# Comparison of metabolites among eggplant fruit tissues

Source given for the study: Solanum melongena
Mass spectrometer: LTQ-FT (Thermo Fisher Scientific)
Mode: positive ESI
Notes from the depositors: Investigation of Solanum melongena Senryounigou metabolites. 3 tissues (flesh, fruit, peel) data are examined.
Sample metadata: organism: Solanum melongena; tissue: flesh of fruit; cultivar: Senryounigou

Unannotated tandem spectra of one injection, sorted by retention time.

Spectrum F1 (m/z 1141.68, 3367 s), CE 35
1010.74	5
1053.68	3
1054.69	3
1081.68	100
1082.66	63
1083.67	22
1084.74	4
1121.71	36
1122.71	23
1123.66	8

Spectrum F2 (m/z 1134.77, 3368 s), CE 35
666.47	2
893.13	1
1043.34	1
1044.42	3
1083.77	2
1101.51	92
1102.52	100
1103.51	25

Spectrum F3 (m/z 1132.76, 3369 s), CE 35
665.40	3
892.18	1
1043.31	3
1083.56	2
1099.36	1
1101.46	100
1102.67	5

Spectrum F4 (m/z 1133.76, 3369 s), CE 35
665.29	1
1043.35	4
1044.54	2
1083.56	1
1101.44	100
1102.50	47
1103.74	1

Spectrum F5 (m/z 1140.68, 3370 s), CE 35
1010.61	5
1011.73	3
1081.67	100
1082.67	65
1083.70	26
1084.62	5
1112.80	3
1121.68	43
1122.72	21
1123.70	10

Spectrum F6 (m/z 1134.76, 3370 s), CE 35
666.42	1
1043.52	2
1044.54	3
1045.56	2
1084.61	1
1101.42	100
1102.47	92
1103.51	26

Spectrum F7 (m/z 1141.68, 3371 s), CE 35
1010.51	3
1054.76	3
1081.64	100
1082.69	61
1083.69	24
1084.83	8
1121.69	36
1122.68	24
1123.71	7
1124.69	4

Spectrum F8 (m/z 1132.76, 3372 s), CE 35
665.34	2
810.46	1
892.32	3
1043.42	4
1083.46	2
1101.44	100
1102.54	6

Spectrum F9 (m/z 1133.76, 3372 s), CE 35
665.44	2
893.51	1
1043.51	1
1044.56	2
1083.75	1
1101.49	100
1102.53	51

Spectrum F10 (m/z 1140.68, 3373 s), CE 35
1010.50	3
1053.61	4
1081.62	100
1082.68	50
1083.72	24
1084.61	4
1121.67	37
1122.63	20
1123.65	9
1124.81	3

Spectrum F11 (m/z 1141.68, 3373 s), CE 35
1010.87	3
1081.68	100
1082.66	66
1083.67	24
1084.62	10
1085.66	3
1121.65	41
1122.70	23
1123.72	10
1124.80	3

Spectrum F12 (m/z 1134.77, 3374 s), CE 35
666.37	1
893.55	1
1044.94	1
1083.55	1
1084.84	1
1101.50	100
1102.49	96
1103.52	29

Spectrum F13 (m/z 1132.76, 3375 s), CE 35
665.35	4
892.48	2
1043.60	4
1083.77	2
1101.49	100
1102.63	4

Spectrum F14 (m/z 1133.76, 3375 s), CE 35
665.37	2
1043.31	2
1044.34	1
1083.72	1
1084.72	1
1101.52	100
1102.52	52
1103.58	2

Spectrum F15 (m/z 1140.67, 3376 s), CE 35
1010.51	3
1011.77	4
1053.61	3
1081.62	100
1082.68	53
1083.66	22
1084.66	5
1121.70	38
1122.67	20
1123.67	8

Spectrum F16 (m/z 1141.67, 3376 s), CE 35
1010.62	4
1053.90	3
1081.64	100
1082.67	56
1083.71	28
1084.66	7
1111.71	4
1121.62	41
1122.70	24
1123.65	10

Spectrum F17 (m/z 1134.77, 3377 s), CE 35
609.53	1
666.33	3
1044.37	4
1101.53	92
1102.48	100
1103.48	24

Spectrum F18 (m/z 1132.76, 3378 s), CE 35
665.33	4
892.03	2
1043.44	5
1083.65	2
1101.50	100
1102.55	2

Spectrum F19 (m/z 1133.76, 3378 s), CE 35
665.33	2
892.44	2
1043.17	2
1044.57	2
1084.67	1
1101.52	100
1102.46	50
1103.52	1

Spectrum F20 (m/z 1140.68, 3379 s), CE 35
1010.71	6
1011.66	5
1081.66	100
1082.66	63
1083.68	27
1084.73	7
1121.74	41
1122.66	26
1123.58	12
1124.43	4

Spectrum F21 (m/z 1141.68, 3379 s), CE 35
1010.64	3
1081.60	100
1082.62	69
1083.69	25
1084.70	7
1111.52	4
1112.71	3
1121.69	38
1122.69	25
1123.63	12

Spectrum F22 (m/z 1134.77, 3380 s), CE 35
665.45	2
666.57	1
1043.80	1
1044.60	1
1084.69	2
1101.49	100
1102.52	97
1103.54	23

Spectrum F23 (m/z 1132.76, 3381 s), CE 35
665.35	4
892.52	2
1043.44	4
1083.64	1
1101.51	100
1102.50	6

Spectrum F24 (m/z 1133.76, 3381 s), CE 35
665.30	1
893.41	1
1043.41	3
1044.55	2
1084.59	1
1101.46	100
1102.59	45

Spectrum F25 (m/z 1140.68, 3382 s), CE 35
1010.63	5
1053.70	5
1081.64	100
1082.68	57
1083.63	22
1084.78	8
1111.66	4
1121.62	40
1122.71	22
1123.76	7

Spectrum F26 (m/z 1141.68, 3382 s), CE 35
1010.54	5
1011.66	3
1081.62	100
1082.68	54
1083.68	32
1084.78	6
1112.62	3
1121.67	36
1122.63	25
1123.61	10

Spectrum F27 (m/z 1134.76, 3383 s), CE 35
665.84	3
1043.56	2
1044.47	3
1045.50	2
1101.48	100
1102.54	92
1103.48	27

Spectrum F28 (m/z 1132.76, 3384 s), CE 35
665.23	3
892.42	1
1043.58	4
1100.90	5
1101.53	100
1102.67	5

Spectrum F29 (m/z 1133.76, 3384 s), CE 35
665.37	2
666.45	2
892.41	1
1043.49	2
1044.51	2
1101.49	100
1102.49	56
1103.60	3

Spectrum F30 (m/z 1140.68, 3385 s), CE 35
1010.66	4
1053.58	4
1081.67	100
1082.62	57
1083.67	24
1084.74	6
1111.83	3
1121.67	35
1122.71	20
1123.79	10

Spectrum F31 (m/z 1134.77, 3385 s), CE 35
860.65	1
1043.50	1
1044.65	3
1045.59	1
1101.52	90
1102.52	100
1103.65	21

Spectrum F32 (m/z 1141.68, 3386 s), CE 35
1010.53	3
1011.57	3
1081.69	100
1082.68	56
1083.66	24
1084.65	8
1121.69	32
1122.72	22
1123.73	8
1124.83	3

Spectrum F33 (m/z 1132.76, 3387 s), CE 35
665.20	3
859.79	1
892.28	2
1043.47	4
1083.78	3
1101.48	100
1102.53	4

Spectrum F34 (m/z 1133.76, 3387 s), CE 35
665.42	1
1043.54	2
1083.62	2
1084.54	1
1101.49	100
1102.49	50
1103.68	2

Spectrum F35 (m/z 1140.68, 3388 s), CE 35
1010.57	3
1053.67	4
1081.60	100
1082.64	59
1083.66	24
1084.76	7
1121.67	43
1122.65	25
1123.75	8
1124.66	3

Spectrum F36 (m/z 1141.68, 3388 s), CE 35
1010.56	5
1053.68	3
1081.65	100
1082.71	62
1083.71	25
1084.77	7
1085.86	4
1121.72	39
1122.68	25
1123.74	10

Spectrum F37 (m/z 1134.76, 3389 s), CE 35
665.33	1
666.44	1
892.45	2
893.37	2
1043.48	1
1044.83	2
1101.49	100
1102.53	85
1103.64	23

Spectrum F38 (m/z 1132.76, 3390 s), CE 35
665.46	3
892.11	1
1043.41	3
1083.46	1
1101.44	100
1102.51	3

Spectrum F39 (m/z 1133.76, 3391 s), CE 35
665.40	1
892.48	2
1043.50	3
1044.54	3
1101.53	100
1102.51	51

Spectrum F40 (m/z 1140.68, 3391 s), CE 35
1010.66	4
1011.64	3
1053.64	4
1081.65	100
1082.71	57
1083.71	23
1084.81	7
1121.67	44
1122.70	23
1123.72	9

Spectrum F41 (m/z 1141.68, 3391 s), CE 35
1010.64	5
1053.76	4
1081.67	100
1082.65	63
1083.67	25
1084.64	10
1121.66	34
1122.72	27
1123.68	10
1124.80	4

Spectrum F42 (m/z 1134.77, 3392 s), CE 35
665.72	1
1043.81	1
1044.69	3
1083.73	1
1101.50	93
1102.57	100
1103.57	28

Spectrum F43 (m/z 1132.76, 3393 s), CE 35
665.35	3
892.57	2
1043.44	3
1083.87	2
1101.46	100
1102.46	7

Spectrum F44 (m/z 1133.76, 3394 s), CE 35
665.36	1
666.53	1
892.48	1
1043.58	2
1044.55	2
1084.57	1
1101.48	100
1102.46	50
1103.38	1

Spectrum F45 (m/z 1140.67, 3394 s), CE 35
1010.59	5
1053.61	4
1081.61	100
1082.66	60
1083.73	26
1084.67	5
1111.71	3
1121.70	39
1122.64	23
1123.63	9

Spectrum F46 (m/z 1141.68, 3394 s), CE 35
1010.59	5
1054.72	4
1081.62	100
1082.66	53
1083.71	28
1084.72	4
1111.65	4
1121.69	40
1122.66	27
1123.73	10

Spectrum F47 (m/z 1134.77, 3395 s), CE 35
893.59	2
1044.57	4
1101.49	100
1102.54	94
1103.51	35

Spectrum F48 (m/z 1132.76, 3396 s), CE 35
665.36	3
1043.40	3
1083.66	3
1101.45	100
1102.50	4

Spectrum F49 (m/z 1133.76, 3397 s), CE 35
892.55	1
1043.41	2
1044.42	1
1083.78	1
1101.52	100
1102.49	50

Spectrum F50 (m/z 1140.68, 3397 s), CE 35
1010.60	4
1053.73	4
1054.72	3
1081.62	100
1082.71	49
1083.71	19
1084.75	4
1121.65	42
1122.66	20
1123.69	9

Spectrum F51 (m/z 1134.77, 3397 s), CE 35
666.43	1
1043.54	3
1044.44	4
1045.47	1
1084.21	1
1085.28	1
1101.50	99
1102.54	100
1103.46	28
1104.34	1

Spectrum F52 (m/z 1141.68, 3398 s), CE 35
1010.56	4
1054.73	3
1081.65	100
1082.67	68
1083.70	24
1084.70	8
1121.70	42
1122.69	25
1123.67	9
1124.62	4

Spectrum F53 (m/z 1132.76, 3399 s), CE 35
665.39	3
1043.51	6
1083.54	2
1101.40	100
1102.44	2

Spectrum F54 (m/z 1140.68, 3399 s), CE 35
1010.58	5
1054.70	3
1081.66	100
1082.70	63
1083.71	19
1084.69	5
1111.67	3
1121.68	41
1122.72	24
1123.70	8

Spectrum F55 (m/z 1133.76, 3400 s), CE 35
665.43	2
1043.46	3
1044.66	2
1083.69	1
1101.45	100
1102.50	50

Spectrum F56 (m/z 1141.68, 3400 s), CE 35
1010.63	4
1011.61	3
1053.49	4
1081.62	100
1082.67	60
1083.69	24
1084.72	7
1121.67	38
1122.68	25
1123.68	9

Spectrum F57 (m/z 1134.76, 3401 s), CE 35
1043.58	2
1044.60	3
1084.62	1
1101.49	100
1102.51	98
1103.52	27

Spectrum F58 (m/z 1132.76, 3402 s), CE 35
665.28	3
892.51	3
1043.10	2
1043.71	3
1083.63	2
1101.41	100
1102.49	6

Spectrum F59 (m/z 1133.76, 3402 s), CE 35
665.44	2
892.53	2
1043.38	2
1044.05	3
1083.79	2
1101.44	100
1102.54	52
1103.64	1

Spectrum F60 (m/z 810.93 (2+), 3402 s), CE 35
666.07	14
680.10	53
681.06	12
722.69	13
727.80	9
736.64	100
737.57	19
788.10	12
1164.50	20
1165.58	13

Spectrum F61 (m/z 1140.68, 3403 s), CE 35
1010.78	4
1054.61	4
1081.60	100
1082.63	50
1083.68	25
1084.78	5
1111.57	5
1121.71	38
1122.66	17
1123.66	7

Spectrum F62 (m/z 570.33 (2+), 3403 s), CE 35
430.27	4
449.74	3
483.16	6
492.23	7
506.04	12
532.67	3
539.41	4
541.56	100
542.59	21
561.66	17

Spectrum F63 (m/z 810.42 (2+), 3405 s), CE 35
666.13	19
680.14	60
681.11	12
722.69	15
736.64	100
737.48	14
788.11	17
1164.64	21
1165.62	13
1221.64	10

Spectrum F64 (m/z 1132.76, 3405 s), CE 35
665.12	1
1043.39	6
1083.40	2
1101.50	100
1102.51	6

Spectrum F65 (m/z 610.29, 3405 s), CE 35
195.13	15
365.28	11
368.14	10
397.24	100
398.25	22
436.18	12
448.30	96
449.27	23
577.25	23
578.33	7

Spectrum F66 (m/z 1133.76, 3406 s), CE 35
666.48	2
892.50	1
1043.41	2
1044.38	1
1084.56	1
1101.45	100
1102.53	42
1103.68	2

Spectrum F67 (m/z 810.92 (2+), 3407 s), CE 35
666.19	28
680.10	100
681.05	26
722.61	24
736.38	99
737.02	79
737.72	30
788.19	29
793.32	16
1164.55	30

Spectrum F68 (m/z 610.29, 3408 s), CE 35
195.22	13
365.28	10
368.31	9
397.29	100
398.32	24
436.33	10
448.25	87
449.26	23
577.33	21
578.36	9

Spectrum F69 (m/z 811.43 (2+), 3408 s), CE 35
666.04	30
679.85	46
680.61	65
722.68	24
736.37	90
737.12	100
788.11	26
1065.58	13
1164.58	32
1165.60	19

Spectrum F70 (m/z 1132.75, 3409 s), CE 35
665.42	3
892.23	2
995.98	2
1043.69	2
1101.41	100
1102.40	8

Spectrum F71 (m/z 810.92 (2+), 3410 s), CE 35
666.09	18
680.07	61
722.72	20
736.64	100
737.56	19
788.18	18
1065.55	10
1164.62	19
1165.60	11
1221.57	10

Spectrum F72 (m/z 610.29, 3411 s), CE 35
195.10	18
236.25	9
365.28	17
368.38	11
397.22	100
398.37	24
436.14	9
448.25	91
449.27	26
577.36	25

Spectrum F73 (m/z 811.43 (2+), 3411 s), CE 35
666.07	18
679.84	24
680.56	38
722.75	17
736.64	100
737.62	25
788.18	19
1065.51	9
1164.60	17
1165.66	10

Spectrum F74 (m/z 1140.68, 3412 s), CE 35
1010.64	4
1054.63	4
1081.65	100
1082.61	60
1083.64	24
1084.60	6
1121.67	37
1122.76	27
1123.79	10
1124.69	5

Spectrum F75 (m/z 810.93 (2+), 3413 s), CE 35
666.15	19
680.09	58
681.14	10
722.61	14
736.66	100
737.55	21
787.95	12
1164.57	21
1165.60	11
1221.62	10

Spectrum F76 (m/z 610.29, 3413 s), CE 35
195.18	14
236.24	9
365.24	14
368.34	12
397.27	100
398.33	20
436.19	14
448.27	97
449.24	23
577.36	23

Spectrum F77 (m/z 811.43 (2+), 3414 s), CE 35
666.67	12
679.80	30
680.62	33
722.41	12
723.17	10
736.69	100
737.64	21
788.01	10
1164.57	15
1165.66	11

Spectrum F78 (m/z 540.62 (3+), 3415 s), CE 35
491.62	10
498.01	6
509.92	12
524.62	2
525.79	5
583.08	3
626.41	3
680.05	7
736.65	100
737.62	17

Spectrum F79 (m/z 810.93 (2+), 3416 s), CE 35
666.15	31
679.87	71
680.57	57
722.71	29
736.38	90
737.10	100
788.25	34
1065.60	18
1164.61	27
1165.63	21

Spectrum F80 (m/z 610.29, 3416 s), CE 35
195.15	17
236.18	11
365.31	12
368.26	12
397.22	100
398.29	22
436.33	13
448.30	94
449.31	21
577.34	24

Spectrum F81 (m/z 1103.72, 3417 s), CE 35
485.34	12
607.27	11
647.40	16
665.32	100
666.38	37
892.54	13
1043.49	31
1044.47	21
1083.61	17
1084.71	11

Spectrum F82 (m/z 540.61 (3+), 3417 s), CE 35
405.10	2
482.24	2
491.50	14
498.01	6
509.89	9
525.81	4
680.18	8
736.66	100
737.52	14
808.67	2

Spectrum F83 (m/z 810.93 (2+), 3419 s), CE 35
666.17	22
680.12	99
681.25	12
722.65	20
736.42	100
737.15	83
1065.57	13
1164.59	32
1165.60	14
1221.58	14

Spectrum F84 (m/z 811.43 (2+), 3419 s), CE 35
666.58	12
680.11	57
681.07	11
736.61	100
737.57	17
788.16	19
1065.50	11
1164.53	16
1165.54	13
1221.72	9

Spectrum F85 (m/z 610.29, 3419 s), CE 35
195.08	17
365.27	13
368.11	13
397.30	100
398.24	26
436.23	13
448.23	90
449.29	24
577.39	27
578.37	8

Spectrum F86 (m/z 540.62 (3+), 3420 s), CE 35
491.22	7
491.90	5
497.78	4
509.67	9
525.68	3
679.84	5
680.46	5
736.62	100
737.42	17
738.03	4
